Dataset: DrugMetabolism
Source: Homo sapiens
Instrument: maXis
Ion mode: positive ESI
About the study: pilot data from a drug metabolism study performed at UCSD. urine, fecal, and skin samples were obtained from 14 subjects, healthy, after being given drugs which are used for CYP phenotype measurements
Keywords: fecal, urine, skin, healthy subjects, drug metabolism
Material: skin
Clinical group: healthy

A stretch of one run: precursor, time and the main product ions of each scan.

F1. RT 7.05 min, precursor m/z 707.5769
108.080 8
115.106 5
117.088 24
137.101 6
157.119 5
166.121 4
173.150 8
175.130 13
233.173 4
363.907 5
365.135 100
366.140 22
679.460 5
707.580 46

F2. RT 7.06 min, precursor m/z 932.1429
186.125 10
244.163 5
504.314 5
679.456 5
853.581 9
928.150 7
928.711 7
929.161 15
929.668 19
929.827 5
930.112 7
930.175 13
930.640 59
932.145 100

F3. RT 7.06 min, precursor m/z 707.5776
108.081 10
115.073 5
117.088 18
137.100 5
166.127 15
175.132 10
233.166 5
262.192 6
291.218 6
365.136 100
366.138 27
367.143 5
380.242 5
707.577 50

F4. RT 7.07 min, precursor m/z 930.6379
161.130 7
175.128 7
198.121 7
231.030 7
233.174 15
621.412 7
739.540 8
795.547 11
796.565 8
924.409 7
927.730 8
928.146 17
928.668 15
930.637 100

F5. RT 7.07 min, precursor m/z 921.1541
99.076 26
175.133 49
186.123 43
215.145 39
233.169 28
244.167 44
273.188 33
302.214 28
331.227 26
505.348 35
563.373 27
795.549 34
917.114 100
917.618 56

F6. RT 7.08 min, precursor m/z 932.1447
186.122 4
254.158 4
447.302 4
563.371 6
621.409 5
737.501 8
795.547 4
921.175 4
928.649 9
929.158 5
929.671 18
930.173 7
930.638 32
932.146 100

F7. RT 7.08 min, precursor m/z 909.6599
101.091 21
108.083 31
115.072 39
117.089 100
137.103 27
157.117 15
175.132 92
195.148 21
204.149 20
233.173 61
262.198 30
291.218 47
291.723 25
320.242 21

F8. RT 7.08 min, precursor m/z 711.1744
108.080 24
117.090 13
137.104 10
157.102 11
175.140 12
195.800 14
215.147 13
233.174 16
244.168 14
365.136 100
366.144 74
707.579 61
708.581 72
709.593 47

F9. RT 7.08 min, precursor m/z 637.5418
217.106 7
239.097 5
269.252 8
275.146 5
283.281 6
318.388 5
325.199 15
337.076 6
337.100 6
350.044 5
423.358 5
495.975 5
635.425 9
637.534 100

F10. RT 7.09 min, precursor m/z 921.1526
101.090 37
117.087 59
186.121 55
215.145 72
244.164 42
273.187 96
291.218 40
302.207 42
447.297 35
505.333 52
621.423 35
679.459 38
917.115 100
917.617 63

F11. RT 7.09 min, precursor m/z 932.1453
101.092 2
273.191 3
563.350 2
621.414 3
679.445 3
795.542 3
854.579 3
928.659 4
929.152 8
929.630 3
929.680 4
930.166 9
930.632 18
932.143 100

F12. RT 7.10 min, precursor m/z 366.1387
135.123 4
174.995 2
181.092 4
235.081 4
243.090 4
244.107 3
245.111 3
277.137 3
337.892 2
347.272 3
357.426 4
364.300 4
364.339 3
366.140 100

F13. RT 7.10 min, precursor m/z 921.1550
117.088 100
175.131 51
186.123 56
233.175 60
244.166 51
273.189 95
302.209 60
311.217 43
389.263 38
447.293 41
621.419 50
679.464 53
737.506 45
917.117 82

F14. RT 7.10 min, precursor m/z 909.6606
87.041 31
99.076 41
108.084 28
117.088 61
137.105 50
157.120 44
175.130 89
204.152 32
233.175 100
262.196 50
291.217 36
320.237 40
349.260 49
367.261 22

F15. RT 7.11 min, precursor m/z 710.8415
108.081 7
115.072 8
117.088 21
175.134 10
197.113 7
215.144 7
233.174 12
302.208 8
365.135 100
366.139 22
447.293 7
679.460 7
707.580 59
708.581 32

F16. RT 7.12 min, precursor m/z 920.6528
117.088 74
157.104 52
175.132 100
186.124 63
233.173 52
244.165 97
273.188 93
302.209 52
505.335 64
563.380 57
679.463 73
916.627 87
917.128 71
917.623 66

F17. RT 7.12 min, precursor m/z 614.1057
99.076 24
108.083 27
137.102 26
166.127 36
204.152 17
215.147 33
217.106 33
233.175 26
273.188 24
283.263 100
291.213 21
389.247 20
505.329 33
563.377 24

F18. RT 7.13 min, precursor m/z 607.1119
108.083 35
115.072 23
117.088 94
135.097 15
137.104 54
157.119 26
166.127 28
175.131 100
195.146 15
215.165 11
233.171 69
291.213 18
365.139 16
605.507 19

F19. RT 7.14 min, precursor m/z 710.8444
108.079 11
115.071 15
117.084 30
166.126 32
175.131 30
186.121 16
195.146 18
215.149 14
233.173 13
365.135 100
366.140 39
621.422 11
707.578 95
708.583 35

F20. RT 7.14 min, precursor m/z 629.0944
87.042 10
99.077 16
193.773 15
194.788 10
197.108 12
233.108 10
283.260 10
305.091 16
305.873 13
319.182 11
386.224 11
438.286 10
481.237 9
629.092 100

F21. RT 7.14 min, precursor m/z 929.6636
117.087 35
175.130 46
186.123 39
264.186 29
302.208 32
389.253 28
445.279 29
447.296 30
563.387 26
621.425 29
679.468 36
737.501 26
911.627 31
929.672 100

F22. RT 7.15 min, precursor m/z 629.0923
108.087 17
137.103 11
157.120 8
175.133 19
194.769 8
203.092 16
213.133 8
232.116 16
283.264 13
380.240 9
467.302 9
563.372 7
625.524 10
629.095 100

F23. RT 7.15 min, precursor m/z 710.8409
99.075 16
101.092 11
108.081 11
117.087 22
137.105 13
166.126 10
175.131 18
195.807 14
233.177 14
273.189 10
365.137 100
366.139 44
707.581 54
708.581 31

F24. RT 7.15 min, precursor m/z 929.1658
157.124 12
175.129 14
233.176 11
273.694 15
447.296 22
563.388 21
621.420 20
679.457 31
737.498 16
795.537 27
853.591 14
854.589 13
927.187 19
929.170 100

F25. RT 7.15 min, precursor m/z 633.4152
115.074 48
157.120 39
186.123 35
207.011 44
213.114 36
247.046 36
283.271 70
284.294 36
290.161 44
319.684 39
389.242 54
563.369 74
631.134 38
633.413 100

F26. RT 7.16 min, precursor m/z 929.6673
157.122 15
175.130 18
186.127 24
215.144 19
233.173 15
244.165 31
447.292 15
505.338 19
679.458 36
680.474 14
737.507 19
853.578 17
927.179 15
929.662 100

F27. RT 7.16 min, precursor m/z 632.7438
101.090 9
117.087 16
175.137 13
217.101 10
283.265 40
447.292 12
505.318 11
629.093 100
629.320 10
629.428 83
629.529 12
629.765 69
630.090 14
632.747 38

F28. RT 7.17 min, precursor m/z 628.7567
117.088 8
155.075 7
175.092 9
213.121 9
213.785 8
214.114 8
232.113 15
261.135 8
262.130 8
290.171 7
328.186 10
496.329 8
625.530 8
628.758 100

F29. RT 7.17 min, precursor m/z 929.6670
87.040 15
117.089 13
157.119 20
175.128 14
186.123 15
233.175 19
331.227 17
360.253 14
505.337 20
621.421 22
679.456 13
737.503 17
795.542 12
929.667 100

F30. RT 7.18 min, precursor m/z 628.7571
117.089 17
137.103 11
175.128 11
194.108 9
195.098 12
213.116 11
232.117 9
233.114 13
283.271 11
444.257 10
505.336 11
621.414 9
625.530 10
628.763 100

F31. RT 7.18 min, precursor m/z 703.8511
101.091 12
108.082 17
115.074 8
117.087 49
118.092 8
137.103 9
175.132 52
176.133 7
195.146 13
233.172 12
349.257 8
365.135 100
366.139 13
367.261 8

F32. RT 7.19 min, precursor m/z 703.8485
87.040 8
108.083 11
115.072 12
117.088 42
137.103 23
166.123 14
175.132 38
195.145 7
233.172 21
291.215 9
309.280 7
349.263 6
365.135 100
366.138 11

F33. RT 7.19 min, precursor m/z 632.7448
175.133 12
191.020 12
215.144 10
232.114 21
233.116 12
290.153 11
505.338 14
563.367 20
564.375 10
629.097 100
629.426 76
629.763 55
630.442 16
632.754 29

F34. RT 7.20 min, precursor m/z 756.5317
175.132 8
184.077 9
186.125 10
233.174 15
272.194 8
409.272 10
427.737 8
438.291 16
460.926 10
467.310 21
583.397 8
753.631 9
754.560 12
756.529 100

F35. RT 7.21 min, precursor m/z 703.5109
87.040 18
101.092 21
108.082 31
115.074 17
117.087 68
137.102 20
166.123 15
173.112 13
175.129 47
176.134 12
233.173 63
291.215 17
365.136 100
366.141 14

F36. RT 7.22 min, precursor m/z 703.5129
87.041 17
99.076 12
108.083 25
115.073 18
117.089 57
137.103 28
157.119 13
175.132 60
195.146 17
233.179 14
291.215 18
365.135 100
366.139 16
407.298 11

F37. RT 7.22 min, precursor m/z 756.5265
157.111 8
175.128 9
247.822 6
272.202 7
304.878 6
325.212 9
412.378 7
438.290 11
445.234 7
467.808 8
679.462 7
753.584 7
754.047 12
756.534 100

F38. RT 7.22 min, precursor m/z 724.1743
87.037 25
117.086 68
157.115 32
175.134 38
213.120 50
273.184 27
306.203 38
409.769 34
438.791 49
495.274 28
607.389 44
608.393 31
621.431 30
663.456 100

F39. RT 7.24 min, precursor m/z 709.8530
108.082 8
115.073 8
117.088 18
157.104 8
166.127 10
175.131 13
195.145 12
195.810 9
215.152 12
365.135 100
366.139 23
447.288 8
563.374 9
707.581 13

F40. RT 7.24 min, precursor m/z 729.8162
117.087 14
157.123 11
213.115 14
279.197 16
389.253 13
725.510 14
725.833 64
726.167 100
726.504 82
726.580 23
726.703 11
726.842 36
727.167 27
729.806 14

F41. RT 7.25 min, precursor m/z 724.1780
137.104 22
203.091 28
267.175 25
357.198 28
438.791 25
447.301 24
495.269 31
525.348 42
525.856 22
551.334 29
663.451 100
664.474 42
685.441 24
721.465 30

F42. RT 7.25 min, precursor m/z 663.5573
122.100 5
183.053 6
281.264 7
325.197 7
337.101 6
365.127 6
447.272 6
494.980 5
551.334 11
607.395 8
619.428 5
621.393 5
661.503 6
663.551 100

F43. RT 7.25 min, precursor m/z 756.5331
117.089 16
157.118 10
231.204 10
233.178 14
331.232 12
379.231 10
389.252 20
412.376 11
438.291 17
525.866 12
753.566 10
754.042 20
754.565 15
756.529 100

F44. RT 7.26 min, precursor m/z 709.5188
108.082 13
117.087 21
137.103 13
157.120 12
166.123 11
175.131 19
195.148 10
215.151 12
233.174 12
273.192 12
291.218 10
365.135 100
366.141 25
707.579 16

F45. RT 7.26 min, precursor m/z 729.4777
117.090 6
186.121 8
233.175 7
679.473 7
725.493 15
725.589 8
725.831 100
726.162 74
726.321 6
726.496 40
726.593 12
726.840 7
727.161 5
727.505 6

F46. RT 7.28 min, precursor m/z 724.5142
99.077 77
108.083 65
115.078 44
117.087 100
193.770 46
357.200 56
409.268 54
495.271 92
551.325 46
607.395 74
622.419 50
663.455 89
664.453 86
679.459 45

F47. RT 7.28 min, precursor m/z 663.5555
186.120 7
280.265 7
293.103 8
337.105 8
344.073 7
365.133 12
439.209 10
495.255 11
496.264 9
551.330 11
600.062 7
607.394 15
660.531 8
663.550 100

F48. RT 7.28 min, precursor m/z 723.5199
166.122 44
175.132 77
203.088 46
213.122 46
233.114 44
233.177 57
261.134 44
290.159 44
438.281 42
467.316 42
495.269 71
505.335 45
607.387 100
663.456 66

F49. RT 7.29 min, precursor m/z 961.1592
100.080 5
156.093 6
157.097 6
206.141 5
291.212 6
302.212 5
793.653 5
853.401 5
911.617 6
938.638 6
958.693 7
959.185 5
959.656 41
961.167 100

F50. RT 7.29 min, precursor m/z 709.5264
108.082 13
115.070 10
117.088 27
137.104 18
166.125 9
175.130 23
195.149 9
215.151 10
233.175 10
365.136 100
366.139 12
389.254 10
447.300 11
621.415 9

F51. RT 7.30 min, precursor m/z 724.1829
99.078 19
115.073 25
117.087 22
137.104 32
175.131 34
213.123 25
232.114 39
267.176 31
290.156 23
505.341 32
551.327 34
663.453 100
664.453 24
724.173 20

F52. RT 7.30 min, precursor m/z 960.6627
101.095 7
117.084 5
185.119 5
215.139 5
264.181 4
273.196 4
302.211 5
313.116 4
563.375 6
957.180 6
958.184 14
958.248 7
958.679 22
960.664 100

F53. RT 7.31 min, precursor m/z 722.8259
87.042 43
115.073 75
117.087 91
175.131 77
233.169 52
273.190 52
383.264 51
438.286 49
495.273 68
496.835 44
525.349 57
663.452 100
664.467 49
679.466 48

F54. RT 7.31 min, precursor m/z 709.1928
99.075 12
108.084 11
117.087 20
137.104 21
166.124 8
175.130 22
215.150 8
233.178 11
273.189 10
365.135 100
366.138 22
563.381 11
621.424 8
707.578 13

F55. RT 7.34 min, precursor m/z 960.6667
99.136 3
117.088 3
301.685 3
302.204 3
349.682 3
367.243 3
563.319 3
779.444 3
795.547 3
943.113 2
954.259 2
958.182 6
958.691 8
960.661 100

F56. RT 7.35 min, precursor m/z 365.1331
117.957 2
148.970 1
149.013 2
189.021 1
211.988 1
243.088 1
267.206 1
306.097 1
319.169 2
334.307 1
347.254 2
363.170 2
363.295 2
365.136 100

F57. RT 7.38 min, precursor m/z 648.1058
99.077 3
117.088 3
155.074 4
233.174 4
247.831 3
302.210 4
337.104 100
338.104 7
389.248 4
409.266 2
563.382 5
621.421 4
622.414 3
648.109 52

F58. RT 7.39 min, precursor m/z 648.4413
117.086 4
233.176 2
267.178 2
337.105 100
338.107 16
377.226 2
648.439 37

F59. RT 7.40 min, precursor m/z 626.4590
101.093 5
108.083 8
117.088 15
137.102 8
166.124 4
175.132 13
233.175 7
291.216 5
331.963 4
541.010 8
559.023 8
622.028 4
623.031 100
624.034 36

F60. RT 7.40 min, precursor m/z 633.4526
87.039 28
108.082 53
115.071 30
117.087 100
137.105 76
157.123 45
166.126 41
175.132 49
186.122 25
195.146 25
215.151 46
233.173 49
244.164 32
273.193 32

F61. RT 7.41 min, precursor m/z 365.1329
114.051 1
154.961 1
159.025 1
163.073 1
223.201 1
228.996 1
243.101 3
251.052 1
287.105 1
308.154 1
325.907 1
337.106 1
363.213 1
365.137 100

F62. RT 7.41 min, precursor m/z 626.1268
99.076 4
108.082 7
117.087 7
137.103 8
166.127 6
175.130 9
233.174 5
245.937 4
246.922 4
274.930 4
541.011 4
622.033 16
623.031 100
624.034 18

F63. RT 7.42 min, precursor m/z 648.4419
108.079 2
244.168 3
273.183 3
337.105 100
338.110 17
339.111 3
505.335 2
648.441 75

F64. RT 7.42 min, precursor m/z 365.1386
114.063 1
115.998 1
120.982 1
134.974 1
163.070 1
190.895 1
243.103 1
305.218 1
321.042 1
326.922 1
335.075 1
336.956 1
363.282 1
365.137 100

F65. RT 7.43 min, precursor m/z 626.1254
108.081 10
117.087 10
137.107 4
157.120 4
166.126 6
175.131 7
233.176 4
245.936 4
246.921 4
331.956 3
541.011 6
622.031 13
623.032 100
624.034 22

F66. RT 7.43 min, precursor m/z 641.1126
117.085 65
175.132 58
177.116 34
247.829 100
267.175 63
273.185 36
302.208 41
337.104 50
351.226 34
409.268 63
438.288 71
438.789 35
467.303 37
639.387 33

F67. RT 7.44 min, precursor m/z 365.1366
149.042 1
149.136 1
207.097 1
243.100 1
244.114 1
251.039 1
262.256 1
318.892 1
319.029 1
324.886 1
336.900 2
338.378 1
363.308 1
365.136 100

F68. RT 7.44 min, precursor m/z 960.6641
444.251 1
563.382 1
619.413 1
621.440 1
795.553 1
860.703 1
877.103 1
885.072 1
886.575 1
958.144 2
958.199 6
958.688 5
959.039 1
960.666 100

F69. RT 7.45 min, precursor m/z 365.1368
109.094 1
213.978 1
243.097 1
281.014 1
285.035 1
306.164 1
318.889 1
319.098 1
322.908 1
325.889 1
363.172 3
363.219 1
363.324 1
365.137 100

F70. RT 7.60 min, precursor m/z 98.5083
74.993 7
77.994 7
86.999 100
90.945 7
96.006 66
97.006 26

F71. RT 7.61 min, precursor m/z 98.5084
77.994 28
82.992 8
87.000 100
89.959 7
90.945 6
96.004 31
97.007 22

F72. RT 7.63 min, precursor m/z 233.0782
84.933 5
105.031 19
130.977 5
163.033 5
167.952 6
169.929 6
204.946 6
208.969 7
209.065 12
215.021 9
216.956 6
218.069 5
227.986 6
233.077 100
